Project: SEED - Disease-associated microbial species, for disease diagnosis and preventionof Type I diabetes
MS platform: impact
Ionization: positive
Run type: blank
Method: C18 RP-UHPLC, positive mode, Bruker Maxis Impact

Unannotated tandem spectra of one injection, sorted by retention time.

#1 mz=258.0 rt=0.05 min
143.0 <6>
176.9 <4>
194.9 <3>
198.9 <10>
212.9 <5>
216.9 <14>
230.9 <6>
235.0 <100>
235.9 <10>
236.9 <8>
248.9 <9>
249.9 <3>
253.0 <37>
254.0 <6>
255.0 <3>

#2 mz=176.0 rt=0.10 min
85.0 <50>
91.1 <32>
121.0 <24>
144.0 <33>
153.0 <43>
154.9 <30>
157.0 <100>
159.0 <56>
171.0 <46>
173.0 <31>
176.0 <30>

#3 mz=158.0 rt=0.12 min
61.0 <8>
73.0 <9>
79.0 <13>
89.0 <6>
97.0 <26>
104.0 <10>
107.0 <12>
125.0 <13>
125.0 <16>
134.0 <39>
134.5 <8>
134.9 <9>
135.0 <6>
143.0 <100>
143.5 <10>
144.0 <13>
152.0 <6>
153.0 <8>

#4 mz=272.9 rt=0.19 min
198.9 <6>
216.9 <18>
235.0 <100>
235.9 <2>
242.9 <4>
253.0 <37>

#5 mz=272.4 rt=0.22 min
176.9 <3>
194.9 <6>
198.9 <3>
216.9 <12>
233.9 <2>
235.0 <100>
244.9 <3>
250.9 <2>
251.9 <3>
253.0 <33>
269.9 <6>

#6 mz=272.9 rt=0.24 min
158.9 <2>
198.9 <7>
216.9 <14>
234.9 <2>
235.0 <100>
253.0 <34>

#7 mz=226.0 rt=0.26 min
105.0 <3>
121.0 <5>
123.0 <4>
139.0 <10>
141.0 <4>
157.0 <23>
159.0 <6>
167.0 <8>
175.0 <100>
176.0 <6>
177.0 <3>
184.9 <4>
185.0 <87>
186.0 <5>
187.0 <3>
193.0 <5>
200.9 <11>
203.0 <11>

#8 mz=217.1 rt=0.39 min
85.0 <35>
89.0 <17>
105.0 <49>
130.9 <19>
158.9 <45>
161.0 <29>
176.9 <52>
179.0 <44>
180.9 <18>
191.9 <18>
194.0 <23>
194.9 <35>
197.0 <37>
198.9 <47>
200.9 <19>
208.9 <21>
215.0 <100>
216.9 <36>

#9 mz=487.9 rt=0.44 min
314.9 <5>
350.9 <23>
368.9 <72>
369.9 <8>
370.9 <7>
386.9 <18>
387.9 <6>
392.8 <14>
410.8 <20>
412.8 <4>
428.9 <100>
429.9 <22>
430.9 <20>
446.9 <94>
447.9 <27>
448.9 <20>
464.9 <21>
465.9 <6>

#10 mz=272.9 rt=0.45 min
198.9 <7>
216.9 <13>
234.9 <2>
235.0 <100>
253.0 <30>
269.9 <2>

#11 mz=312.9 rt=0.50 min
105.0 <37>
149.1 <100>
150.1 <8>
174.9 <7>
269.9 <8>
276.9 <9>
288.9 <5>
294.9 <44>
295.9 <5>
299.9 <8>
300.4 <5>
312.9 <25>

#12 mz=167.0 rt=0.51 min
85.0 <100>
103.0 <20>
103.1 <2>
105.0 <3>
121.0 <11>
134.0 <5>
143.0 <7>
157.0 <2>

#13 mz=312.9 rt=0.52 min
85.0 <6>
105.0 <29>
149.1 <100>
150.1 <6>
192.9 <7>
210.9 <9>
232.9 <6>
248.9 <7>
260.9 <6>
266.9 <6>
269.9 <11>
276.9 <13>
290.9 <10>
294.9 <45>
295.9 <6>
296.9 <7>
300.4 <5>
312.9 <36>

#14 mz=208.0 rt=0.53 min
85.0 <12>
105.0 <6>
105.0 <6>
121.0 <5>
123.0 <7>
139.0 <16>
141.0 <5>
157.0 <27>
159.0 <10>
167.0 <4>
175.0 <100>
176.0 <6>
177.0 <8>
185.0 <46>
187.0 <4>
195.0 <5>
197.0 <3>
203.0 <4>

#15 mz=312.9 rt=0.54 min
105.0 <23>
149.1 <100>
174.9 <7>
192.9 <5>
220.9 <5>
232.9 <6>
260.9 <5>
266.9 <4>
270.4 <4>
276.9 <11>
277.9 <4>
278.9 <5>
288.9 <5>
290.9 <6>
294.9 <26>
296.9 <4>
312.9 <20>
313.2 <7>

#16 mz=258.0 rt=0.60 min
85.0 <3>
134.0 <4>
143.0 <7>
158.9 <4>
176.9 <4>
194.9 <4>
194.9 <4>
198.9 <7>
212.9 <6>
216.9 <13>
230.9 <9>
235.0 <100>
236.0 <7>
236.9 <5>
248.9 <12>
253.0 <42>
254.0 <3>
255.0 <4>

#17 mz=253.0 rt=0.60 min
158.9 <2>
173.0 <2>
175.0 <4>
198.9 <10>
216.9 <16>
230.9 <3>
232.9 <2>
235.0 <100>
236.0 <10>
237.0 <9>
239.9 <3>
248.9 <4>
253.0 <31>

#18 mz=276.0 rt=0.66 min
198.9 <7>
216.9 <13>
235.0 <100>
235.9 <11>
236.9 <7>
248.9 <3>
253.0 <30>
254.0 <3>
255.0 <3>

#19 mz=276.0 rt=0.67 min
198.9 <9>
216.9 <14>
230.9 <2>
235.0 <100>
236.0 <11>
236.9 <8>
242.9 <2>
253.0 <33>
254.0 <4>
255.0 <3>
258.0 <2>

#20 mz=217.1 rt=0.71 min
77.0 <18>
85.0 <19>
105.0 <89>
130.9 <21>
158.9 <31>
175.0 <23>
176.9 <44>
179.0 <44>
191.9 <22>
194.9 <68>
197.0 <59>
198.9 <50>
200.9 <79>
213.0 <22>
215.0 <100>
216.9 <56>
217.1 <24>

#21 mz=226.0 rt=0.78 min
85.0 <5>
121.0 <4>
139.0 <15>
141.0 <4>
157.0 <25>
159.0 <7>
167.0 <11>
175.0 <100>
185.0 <88>
186.0 <6>
187.0 <4>
193.0 <7>
194.4 <4>
200.9 <12>
203.0 <14>

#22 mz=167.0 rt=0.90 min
85.0 <100>
103.0 <19>
121.0 <11>
134.0 <3>
139.0 <2>
143.0 <4>
144.0 <3>
157.0 <2>

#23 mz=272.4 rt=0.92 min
85.0 <3>
193.9 <3>
198.9 <13>
216.9 <14>
232.9 <2>
235.0 <100>
242.9 <4>
244.9 <2>
253.0 <32>
269.9 <6>

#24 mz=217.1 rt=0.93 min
85.0 <18>
89.0 <16>
95.1 <16>
105.0 <71>
130.9 <17>
158.9 <28>
175.0 <18>
176.9 <24>
179.0 <35>
194.9 <59>
197.0 <45>
198.9 <31>
200.9 <63>
203.0 <18>
215.0 <100>
216.9 <59>

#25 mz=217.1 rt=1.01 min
85.0 <32>
89.0 <22>
105.0 <57>
130.9 <25>
161.0 <25>
176.9 <42>
179.0 <42>
191.9 <54>
193.9 <31>
194.9 <67>
196.9 <21>
197.0 <65>
198.9 <61>
200.9 <82>
210.0 <22>
213.0 <29>
215.0 <100>
216.9 <37>

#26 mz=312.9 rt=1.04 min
105.0 <38>
149.1 <100>
150.1 <8>
174.9 <5>
210.9 <5>
232.9 <6>
269.9 <8>
276.9 <12>
290.9 <9>
294.9 <23>
299.9 <6>
312.9 <22>

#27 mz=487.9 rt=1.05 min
292.9 <6>
332.9 <10>
350.9 <12>
351.9 <6>
368.9 <70>
369.9 <13>
370.9 <9>
386.9 <13>
392.8 <7>
410.8 <14>
412.8 <7>
428.9 <100>
429.9 <35>
430.9 <18>
446.9 <79>
447.9 <20>
448.9 <27>
464.9 <18>

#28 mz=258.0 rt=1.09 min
134.0 <3>
143.0 <5>
158.9 <3>
176.9 <4>
194.9 <4>
198.9 <9>
204.9 <2>
212.9 <6>
213.9 <3>
216.9 <19>
230.9 <13>
235.0 <100>
236.0 <13>
236.9 <8>
248.9 <13>
253.0 <45>
254.0 <5>
255.0 <6>

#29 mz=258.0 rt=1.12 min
85.0 <3>
134.0 <3>
143.0 <6>
158.9 <5>
176.9 <4>
195.0 <3>
198.9 <11>
212.9 <2>
216.9 <15>
230.9 <8>
235.0 <100>
235.9 <13>
236.9 <12>
248.9 <12>
253.0 <44>
254.0 <5>
255.0 <5>

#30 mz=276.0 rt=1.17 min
198.9 <6>
216.9 <12>
235.0 <100>
236.0 <12>
236.9 <8>
248.9 <3>
253.0 <34>
254.0 <3>
255.0 <2>
267.0 <2>
